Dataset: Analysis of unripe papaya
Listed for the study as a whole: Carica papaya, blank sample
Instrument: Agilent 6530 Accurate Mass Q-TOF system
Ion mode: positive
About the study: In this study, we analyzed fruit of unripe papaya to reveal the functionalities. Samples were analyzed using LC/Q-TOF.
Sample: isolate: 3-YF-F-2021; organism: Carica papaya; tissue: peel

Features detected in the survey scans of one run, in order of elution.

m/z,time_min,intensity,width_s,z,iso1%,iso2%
116.070,1.75,1.3e3,7,-,-,-
176.120,1.76,2.5e3,10,-,-,-
190.162,1.77,2.6e3,6,-,-,-
251.030,1.78,3.1e3,4,-,-,-
358.833,1.79,2.3e3,3,-,-,-
520.735,1.79,1.4e3,3,-,-,-
380.071,1.79,1.3e3,2,-,-,-
276.871,1.79,1.7e3,2,-,-,-
528.757,1.79,1.6e3,3,-,-,-
190.912,1.79,1.5e3,3,-,-,-
374.805,1.80,2.8e3,2,-,-,-
626.692,1.80,2.6e3,2,-,-,-
610.718,1.80,1.8e3,2,-,-,-
628.690,1.80,1.8e3,2,-,-,-
694.677,1.80,1.2e3,2,-,-,-
712.651,1.80,1.4e3,1,-,-,-
546.730,1.80,1.3e3,1,-,-,-
227.116,1.80,1.6e3,5,-,-,-
710.654,1.80,1.5e3,2,-,-,-
342.112,1.81,2.3e3,2,-,-,-
460.850,1.82,2.6e3,2,-,-,-
628.777,1.82,2.5e3,2,-,-,-
151.951,1.82,1.3e3,2,-,-,-
192.998,1.82,2.5e3,2,-,-,-
294.933,1.82,1.4e3,1,-,-,-
462.942,1.83,1.7e3,1,-,-,-
356.989,1.83,1.5e3,2,-,-,-
298.993,1.84,1.5e3,4,-,-,-
284.136,1.84,1.2e3,3,-,-,-
380.980,1.84,3.0e3,2,-,-,-
155.041,1.84,2.9e3,2,-,-,-
371.024,1.84,2.5e3,2,-,-,-
302.062,1.84,2.1e3,1,-,-,-
162.075,1.84,1.9e3,7,-,-,-
363.010,1.84,1.5e3,1,-,-,-
351.213,1.84,1.5e3,6,-,-,-
143.574,1.84,1.4e3,8,-,-,-
264.068,1.85,1.3e3,1,-,-,-
155.043,1.85,2.8e3,4,-,-,-
232.983,1.85,1.5e3,5,-,-,-
466.202,1.85,1.4e3,5,-,-,-
203.100,1.85,2.1e3,6,-,-,-
326.128,1.86,2.6e3,3,-,-,-
158.001,1.86,2.0e3,6,-,-,-
113.965,1.86,1.4e3,3,-,-,-
128.954,1.86,1.3e3,3,-,-,-
276.047,1.86,2.4e3,3,-,-,-
98.023,1.87,2.8e3,5,-,-,-
347.084,1.87,2.2e3,2,-,-,-
317.094,1.87,1.4e3,2,-,-,-
130.968,1.87,1.2e3,4,-,-,-
284.079,1.88,2.6e3,7,-,-,-
451.096,1.88,1.6e3,3,-,-,-
128.952,1.88,1.5e3,6,-,-,-
199.999,1.88,1.3e3,7,-,-,-
480.079,1.88,2.7e3,4,-,-,-
124.999,1.88,1.4e3,4,-,-,-
265.110,1.89,2.3e3,3,-,-,-
202.072,1.89,2.2e3,7,-,-,-
70.029,1.89,2.0e3,5,-,-,-
269.104,1.89,1.6e3,2,-,-,-
457.164,1.89,1.2e3,5,-,-,-
643.137,1.90,3.0e3,4,-,-,-
194.044,1.90,2.0e3,6,-,-,-
115.049,1.90,1.7e3,6,-,-,-
320.032,1.90,1.4e3,3,-,-,-
166.055,1.90,1.2e3,1,-,-,-
242.066,1.90,2.0e3,7,-,-,-
243.182,1.90,1.5e3,3,-,-,-
239.095,1.90,1.4e3,2,-,-,-
642.129,1.90,1.3e3,5,-,-,-
349.035,1.91,2.2e3,6,-,-,-
231.097,1.91,1.6e3,3,-,-,-
241.081,1.91,1.5e3,6,-,-,-
447.009,1.91,1.7e3,5,-,-,-
194.049,1.92,1.9e3,2,-,-,-
154.050,1.92,1.8e3,5,-,-,-
200.053,1.92,1.7e3,4,-,-,-
130.970,1.92,1.3e3,2,-,-,-
156.070,1.92,1.2e3,3,-,-,-
725.245,1.92,3.0e3,5,1,36,-
145.056,1.92,2.6e3,3,-,-,-
132.061,1.92,1.9e3,7,-,-,-
366.034,1.92,1.7e3,4,-,-,-
417.015,1.92,1.2e3,1,-,-,-
367.044,1.93,2.4e3,4,-,-,-
231.102,1.93,1.4e3,2,-,-,-
154.971,1.93,1.3e3,2,-,-,-
122.055,1.93,2.6e3,10,-,-,-
265.104,1.93,2.4e3,7,-,-,-
161.068,1.93,1.4e3,3,-,-,-
366.039,1.94,1.4e3,2,-,-,-
56.050,1.94,1.3e3,6,-,-,-
253.109,1.94,1.2e3,5,-,-,-
276.011,1.95,1.4e3,3,-,-,-
308.108,1.95,1.2e3,5,-,-,-
279.106,1.95,2.5e3,6,-,-,-
126.953,1.95,1.3e3,2,-,-,-
274.103,1.95,1.2e3,1,-,-,-
166.052,1.96,2.7e3,4,-,-,-
